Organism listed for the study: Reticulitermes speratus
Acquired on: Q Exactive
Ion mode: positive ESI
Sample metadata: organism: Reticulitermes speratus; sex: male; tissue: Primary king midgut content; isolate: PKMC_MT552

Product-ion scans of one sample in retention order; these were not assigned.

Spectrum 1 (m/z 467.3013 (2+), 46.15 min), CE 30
73.0294 65, 79.8262 75, 82.2052 78, 87.0449 97, 89.0606 848, 91.5950 260, 95.3764 75, 121.6436 72, 133.0864 1000, 177.1120 186, 185.9549 81, 197.9149 69, 211.5004 83, 212.7409 81, 227.5995 75, 302.5174 90, 391.8095 92, 605.3698 95

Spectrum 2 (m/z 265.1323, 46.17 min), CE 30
59.0501 60, 84.9606 1000, 87.0447 66, 97.0083 327, 102.9708 209, 112.8965 39, 120.9817 41, 127.0733 236, 139.0554 138, 139.0728 233, 145.0175 234, 149.0239 110, 163.0283 719, 181.0394 75, 181.1016 53, 205.0751 347, 223.0856 94, 265.1324 73

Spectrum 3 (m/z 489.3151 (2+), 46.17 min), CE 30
87.0446 152, 89.0606 943, 89.8851 90, 91.5935 398, 102.5704 85, 106.4850 86, 133.0864 1000, 149.1178 163, 177.1126 199, 177.2503 98, 327.2527 125, 398.3127 86, 510.9867 101, 934.2436 121

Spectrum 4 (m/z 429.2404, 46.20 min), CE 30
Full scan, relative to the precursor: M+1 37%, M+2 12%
50.9517 521, 82.9104 544, 89.0100 668, 127.9732 651, 175.8026 722, 179.2180 718, 274.0827 676, 292.2102 672, 327.0799 1000, 378.9101 719

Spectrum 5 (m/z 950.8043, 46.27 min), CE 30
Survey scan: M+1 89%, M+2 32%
77.1083 319, 81.0709 615, 109.1018 1000, 270.1868 414, 374.8936 478, 501.2383 498, 663.2210 504

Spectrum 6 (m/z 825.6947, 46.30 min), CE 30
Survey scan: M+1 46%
61.9658 244, 71.9573 276, 95.0863 285, 106.9879 307, 422.9093 341, 825.6871 1000

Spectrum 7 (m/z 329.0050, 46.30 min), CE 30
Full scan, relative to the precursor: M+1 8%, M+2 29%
98.9849 1000, 159.0421 160, 174.9927 78, 176.9900 37, 184.9698 84, 227.0168 42

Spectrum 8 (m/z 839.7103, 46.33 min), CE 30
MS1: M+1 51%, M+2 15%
70.0328 246, 156.9601 302, 281.9953 255, 299.3660 266, 351.8066 249, 839.7051 1000

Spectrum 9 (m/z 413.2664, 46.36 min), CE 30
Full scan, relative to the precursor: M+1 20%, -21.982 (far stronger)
86.1041 87, 180.1569 96, 208.9558 126, 226.9680 251, 251.0035 846, 269.0137 1000, 287.0267 113, 311.0607 747, 413.2672 206

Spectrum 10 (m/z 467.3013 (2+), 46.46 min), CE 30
73.0291 185, 80.0551 201, 87.0448 172, 89.0606 1000, 91.5939 199, 102.0685 97, 107.0711 82, 124.0810 85, 125.6800 86, 133.0864 860, 134.0902 90, 149.1174 130, 155.1000 89, 166.3135 87, 177.1128 330, 221.1385 90, 577.7839 97, 701.0974 94

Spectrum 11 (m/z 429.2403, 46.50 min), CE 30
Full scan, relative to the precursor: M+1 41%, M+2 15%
56.8426 385, 57.3242 349, 66.7646 381, 81.1508 380, 91.5921 1000, 97.0967 412, 159.8365 461, 327.0809 867

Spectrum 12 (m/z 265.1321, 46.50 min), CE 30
59.0501 64, 78.9978 47, 84.9605 1000, 87.0448 63, 97.0082 332, 102.9708 209, 120.9810 54, 127.0732 249, 139.0552 130, 139.0728 223, 145.0175 332, 149.0238 88, 163.0281 708, 181.0389 133, 181.1021 70, 205.0750 344, 223.0861 56, 265.1328 47

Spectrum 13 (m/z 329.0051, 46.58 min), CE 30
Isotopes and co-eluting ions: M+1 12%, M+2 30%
98.9848 1000, 159.0421 139, 174.9922 77, 176.9901 27, 184.9694 77, 227.0172 42

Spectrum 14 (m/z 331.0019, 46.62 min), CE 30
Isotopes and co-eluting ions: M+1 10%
51.0102 22, 82.0827 25, 98.9848 1000, 109.0650 29, 159.0423 168, 176.9893 37

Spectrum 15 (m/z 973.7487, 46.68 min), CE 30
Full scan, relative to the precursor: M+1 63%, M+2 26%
79.2111 127, 87.8643 143, 90.3930 126, 91.5926 1000, 91.6548 109, 117.3197 126, 344.3952 159, 388.0893 153

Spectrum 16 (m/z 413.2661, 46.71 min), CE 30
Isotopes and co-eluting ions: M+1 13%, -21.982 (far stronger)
54.0755 71, 57.9806 69, 77.9338 63, 121.1233 78, 160.1159 75, 179.1203 67, 186.9355 76, 208.9565 168, 210.9723 104, 226.9666 372, 251.0034 746, 269.0143 1000, 301.1440 99, 311.0607 716, 413.2686 113

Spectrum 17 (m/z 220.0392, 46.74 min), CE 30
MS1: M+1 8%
87.0449 666, 89.0609 537, 90.9772 957, 103.0394 740, 118.8688 387, 135.1169 475, 136.9529 470, 205.1593 1000

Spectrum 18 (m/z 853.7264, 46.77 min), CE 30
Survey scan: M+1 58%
124.8756 195, 148.0295 189, 178.1085 214, 274.0469 218, 428.1590 239, 433.9918 243, 571.4773 508, 592.2852 277, 618.3642 252, 853.7213 1000

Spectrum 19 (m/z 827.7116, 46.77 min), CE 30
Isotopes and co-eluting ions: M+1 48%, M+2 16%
68.0848 303, 224.7612 395, 374.2148 410, 421.3854 374, 827.7030 1000

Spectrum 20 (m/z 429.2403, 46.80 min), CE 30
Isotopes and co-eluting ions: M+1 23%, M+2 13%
90.9777 593, 270.2245 779, 327.0797 862, 385.9083 1000

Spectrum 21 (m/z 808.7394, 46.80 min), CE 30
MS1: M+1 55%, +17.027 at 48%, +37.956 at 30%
95.0496 765, 95.0863 875, 295.1399 871, 334.3643 921, 378.2668 948, 492.3562 901, 496.4005 921, 537.4856 1000, 582.7443 908, 655.6553 968

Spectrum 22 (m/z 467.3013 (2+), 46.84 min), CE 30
73.0291 131, 87.0446 185, 89.0607 1000, 91.5939 313, 112.8959 110, 115.7275 81, 124.0813 83, 133.0863 806, 149.1177 161, 177.1125 272, 201.8711 80, 211.1024 81, 221.1378 78, 225.5234 96, 294.0606 86, 294.4197 91, 417.5197 99, 565.0994 103

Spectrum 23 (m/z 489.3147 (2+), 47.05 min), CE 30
70.3678 93, 87.0448 173, 89.0605 1000, 91.5941 214, 102.8170 104, 133.0862 840, 134.0910 108, 151.8812 101, 155.7147 141, 161.4105 132, 177.1126 267, 379.4195 111, 485.5186 114, 595.8773 127, 643.3258 140, 726.5762 128, 961.4297 132

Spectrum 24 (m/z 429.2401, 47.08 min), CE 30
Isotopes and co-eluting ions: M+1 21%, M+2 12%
54.0132 264, 57.9248 353, 131.9719 436, 163.0042 332, 234.8459 455, 327.0794 1000, 348.8057 400

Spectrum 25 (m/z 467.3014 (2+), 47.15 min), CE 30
65.1532 64, 73.0292 111, 80.0549 89, 87.0449 91, 89.0606 1000, 91.5947 231, 102.0686 95, 133.0864 803, 149.1183 107, 159.9084 67, 167.6491 73, 177.1125 296, 316.4560 107, 324.8543 79, 378.8972 90, 403.6411 87, 639.6129 96, 640.4946 96

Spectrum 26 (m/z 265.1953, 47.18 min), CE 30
59.0501 74, 78.9978 73, 84.9606 1000, 87.0448 42, 97.0084 307, 102.9711 186, 112.8959 41, 120.9815 56, 127.0733 222, 139.0555 147, 139.0729 203, 145.0174 229, 149.0242 100, 163.0282 700, 181.0391 123, 181.1020 41, 205.0755 333, 223.0860 66

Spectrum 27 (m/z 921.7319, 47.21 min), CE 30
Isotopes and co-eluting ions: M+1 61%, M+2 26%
72.9460 680, 77.9074 979, 153.1185 778, 263.1526 905, 700.5188 938, 749.5512 1000, 916.8625 945

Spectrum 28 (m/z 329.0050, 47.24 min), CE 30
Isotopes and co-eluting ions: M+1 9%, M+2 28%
98.9848 1000, 159.0421 148, 174.9924 84, 176.9898 30, 184.9698 69, 227.0167 27

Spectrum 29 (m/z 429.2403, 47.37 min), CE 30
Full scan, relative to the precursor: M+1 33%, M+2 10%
56.8952 368, 114.9430 449, 327.0811 1000, 328.0822 575

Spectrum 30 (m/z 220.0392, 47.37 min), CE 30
50.8965 305, 56.8939 326, 59.0501 352, 80.9601 398, 90.9775 1000, 95.0865 366, 97.8670 394, 103.0396 461, 118.9432 553, 135.9452 396, 136.9537 679, 155.9342 395, 203.1430 460, 205.1588 1000

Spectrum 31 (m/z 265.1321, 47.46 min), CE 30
59.0501 57, 78.9982 56, 84.9605 1000, 87.0448 44, 97.0083 298, 102.9709 184, 112.8964 35, 127.0732 254, 139.0556 117, 139.0729 255, 145.0173 223, 149.0237 96, 163.0281 621, 181.0372 113, 181.1031 43, 205.0752 275, 223.0856 55, 265.1332 42

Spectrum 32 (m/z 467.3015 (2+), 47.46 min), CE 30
68.2421 87, 73.0294 111, 80.0556 138, 87.0447 97, 87.8169 82, 89.0606 1000, 91.5901 177, 91.5960 119, 99.9697 97, 102.4650 90, 111.3134 86, 133.0862 865, 146.7147 85, 149.1176 161, 177.1123 216, 221.1379 86, 243.6437 83, 456.0332 97

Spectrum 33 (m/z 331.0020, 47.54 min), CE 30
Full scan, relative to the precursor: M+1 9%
98.9848 1000, 159.0423 154, 167.9584 37, 174.9925 68, 176.9890 83, 232.9873 32, 251.9082 31

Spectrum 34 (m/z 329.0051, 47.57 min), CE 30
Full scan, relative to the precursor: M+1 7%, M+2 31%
98.9848 1000, 159.0422 139, 174.9925 82, 176.9892 49, 184.9696 90, 227.0171 30

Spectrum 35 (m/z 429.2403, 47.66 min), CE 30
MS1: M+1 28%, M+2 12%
63.6378 182, 78.2251 186, 87.3392 207, 90.9770 248, 91.5892 511, 91.5955 1000, 94.3041 215, 327.0774 621, 363.3849 276

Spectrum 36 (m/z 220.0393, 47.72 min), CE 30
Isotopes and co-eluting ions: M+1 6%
58.0546 259, 59.0500 358, 73.0294 360, 75.0623 282, 87.0448 449, 90.9775 595, 95.0861 395, 103.0400 688, 123.0814 349, 159.9135 381, 203.1447 373, 205.1591 1000

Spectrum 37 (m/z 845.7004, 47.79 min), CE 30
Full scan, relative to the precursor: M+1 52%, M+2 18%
466.8321 842, 600.7336 882, 639.3614 888, 670.5325 1000

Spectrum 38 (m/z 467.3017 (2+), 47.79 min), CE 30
66.7249 81, 68.5408 75, 73.0291 151, 73.0655 76, 87.0448 120, 88.7606 79, 88.8193 80, 89.0607 1000, 91.5890 195, 91.5951 463, 98.9430 71, 109.7263 83, 133.0866 876, 177.1130 324, 190.6839 81, 319.8693 85, 498.7786 84, 841.7968 91

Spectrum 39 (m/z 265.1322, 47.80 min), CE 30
59.0500 52, 78.9978 52, 84.9606 1000, 87.0447 66, 97.0084 368, 102.9707 193, 112.8964 40, 127.0735 186, 139.0553 147, 139.0727 210, 145.0174 282, 149.0241 104, 163.0282 735, 164.0316 44, 181.0390 96, 205.0749 281, 223.0858 54, 265.1336 53

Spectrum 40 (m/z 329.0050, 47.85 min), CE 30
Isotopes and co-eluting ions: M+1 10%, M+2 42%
98.9848 1000, 159.0423 146, 174.9928 84, 176.9899 45, 184.9701 66, 227.0160 28

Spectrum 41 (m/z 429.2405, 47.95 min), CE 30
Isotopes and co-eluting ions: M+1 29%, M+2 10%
56.9447 402, 63.9237 407, 89.9030 401, 99.8677 438, 138.8631 583, 327.0789 1000, 383.2064 516

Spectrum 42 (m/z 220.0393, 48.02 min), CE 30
59.0501 280, 81.0708 328, 87.0448 505, 89.0604 476, 90.9771 1000, 101.0600 465, 103.0396 802, 109.0652 325, 136.9529 453, 153.9561 278, 161.1325 386, 163.1134 514, 203.1446 312, 205.1594 486

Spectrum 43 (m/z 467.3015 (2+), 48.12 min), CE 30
73.4808 81, 80.0556 148, 87.0450 85, 89.0606 825, 91.5900 220, 91.5958 146, 100.0669 93, 133.0862 1000, 149.1181 121, 152.6814 93, 159.1016 99, 163.1022 86, 169.2422 99, 177.1127 234, 196.0286 111, 204.6344 100, 293.2898 96, 505.2461 102

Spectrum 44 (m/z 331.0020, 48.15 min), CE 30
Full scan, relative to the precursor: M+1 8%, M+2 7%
50.9785 29, 66.0334 26, 98.9848 1000, 99.9537 25, 100.9889 43, 115.9480 33, 120.8318 23, 128.1432 31, 159.0421 158, 174.9932 32, 176.9893 73, 237.0472 36, 270.2791 30

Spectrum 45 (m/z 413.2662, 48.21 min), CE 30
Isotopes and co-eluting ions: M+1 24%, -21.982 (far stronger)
66.9007 51, 156.1312 65, 192.9615 77, 208.9562 101, 226.9670 309, 251.0035 683, 256.9966 65, 269.0144 1000, 287.0233 62, 301.1406 119, 311.0608 699, 371.1184 97, 413.2666 111

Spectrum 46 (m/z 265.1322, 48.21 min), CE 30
59.0502 39, 78.9978 38, 84.9605 1000, 87.0449 45, 97.0082 321, 102.9706 139, 112.8960 42, 120.9811 65, 127.0730 275, 139.0554 136, 139.0731 246, 145.0174 313, 149.0237 140, 163.0282 726, 181.0386 126, 181.1017 50, 205.0749 309, 223.0857 62

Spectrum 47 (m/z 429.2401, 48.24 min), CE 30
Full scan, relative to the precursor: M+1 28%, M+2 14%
63.9711 408, 70.0727 536, 126.0101 542, 139.1328 565, 148.1950 521, 181.7990 474, 187.2162 554, 323.1055 496, 323.1425 625, 327.0785 1000, 334.4022 482

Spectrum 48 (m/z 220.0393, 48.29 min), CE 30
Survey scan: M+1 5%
52.9700 257, 87.0448 869, 90.9770 1000, 103.0394 521, 115.1237 335, 161.1330 372, 203.1443 442, 205.1593 748, 214.2038 358, 216.1441 320

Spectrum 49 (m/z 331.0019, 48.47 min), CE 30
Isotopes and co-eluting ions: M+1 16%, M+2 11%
67.9135 26, 98.9848 1000, 100.9891 45, 111.0691 29, 116.9957 36, 141.8224 28, 159.0421 202, 174.9919 59, 176.9897 68, 203.1274 32

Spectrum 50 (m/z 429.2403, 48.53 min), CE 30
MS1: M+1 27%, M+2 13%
151.1857 416, 164.9077 493, 327.0761 1000, 342.2929 553

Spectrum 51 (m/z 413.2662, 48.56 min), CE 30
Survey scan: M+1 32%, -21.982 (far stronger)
51.9159 54, 65.9377 49, 67.1002 49, 87.8726 58, 183.9131 84, 192.9622 65, 201.9239 70, 208.9560 103, 210.9723 217, 226.9671 294, 251.0028 732, 269.0142 1000, 287.0255 100, 311.0606 713, 357.8852 71, 371.1211 109, 407.0253 71, 413.2662 151

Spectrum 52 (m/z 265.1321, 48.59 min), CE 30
59.0500 53, 84.9606 1000, 87.0448 73, 97.0082 372, 102.9708 164, 112.8959 39, 120.9813 59, 127.0732 287, 139.0553 152, 139.0729 242, 145.0176 254, 149.0237 114, 163.0282 669, 181.0390 99, 181.1021 62, 205.0750 387, 223.0860 85, 265.1332 55

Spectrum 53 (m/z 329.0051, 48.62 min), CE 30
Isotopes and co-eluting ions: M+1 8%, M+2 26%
98.9848 1000, 159.0420 149, 174.9928 80, 176.9898 33, 184.9698 81, 227.0157 57

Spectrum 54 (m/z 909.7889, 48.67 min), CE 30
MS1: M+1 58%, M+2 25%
95.0865 400, 97.1018 411, 148.1440 314, 193.8838 343, 488.0756 349, 613.5995 375, 627.5263 437, 909.7808 1000

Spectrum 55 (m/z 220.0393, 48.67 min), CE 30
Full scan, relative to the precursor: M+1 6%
64.9530 384, 90.9771 576, 91.9990 365, 103.0399 589, 115.0763 445, 118.9426 562, 123.0809 369, 133.1007 453, 136.9541 554, 145.0110 412, 176.8036 422, 203.1436 454, 205.1594 1000

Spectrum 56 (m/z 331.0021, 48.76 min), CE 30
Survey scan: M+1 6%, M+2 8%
51.9949 26, 59.0770 26, 98.9848 1000, 122.9256 35, 159.0423 118, 174.9925 52, 176.9899 57

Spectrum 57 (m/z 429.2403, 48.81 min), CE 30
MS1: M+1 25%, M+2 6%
57.0452 368, 60.0510 320, 76.9479 400, 123.0784 345, 156.1662 392, 205.0854 397, 207.0690 354, 327.0786 1000, 349.3610 368, 362.3245 364

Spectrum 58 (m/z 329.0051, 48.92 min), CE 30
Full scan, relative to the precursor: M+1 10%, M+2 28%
98.9848 1000, 159.0421 163, 174.9922 95, 176.9897 35, 184.9697 74, 227.0164 23

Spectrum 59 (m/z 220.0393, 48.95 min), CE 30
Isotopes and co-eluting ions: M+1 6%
86.8798 397, 87.0451 416, 90.9772 665, 95.0862 681, 101.0603 490, 102.1302 389, 103.0399 684, 115.0760 391, 122.8411 474, 123.0813 459, 125.0030 465, 136.9533 525, 137.0956 388, 155.9333 411, 157.1799 399, 161.1329 558, 186.8247 494, 205.1581 1000

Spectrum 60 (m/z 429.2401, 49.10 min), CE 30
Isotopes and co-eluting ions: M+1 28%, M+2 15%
50.7153 279, 58.5727 320, 75.2113 355, 79.8547 301, 91.5894 727, 91.5949 684, 112.8960 423, 118.5681 333, 128.7204 392, 147.5120 326, 327.0777 1000, 345.7955 462
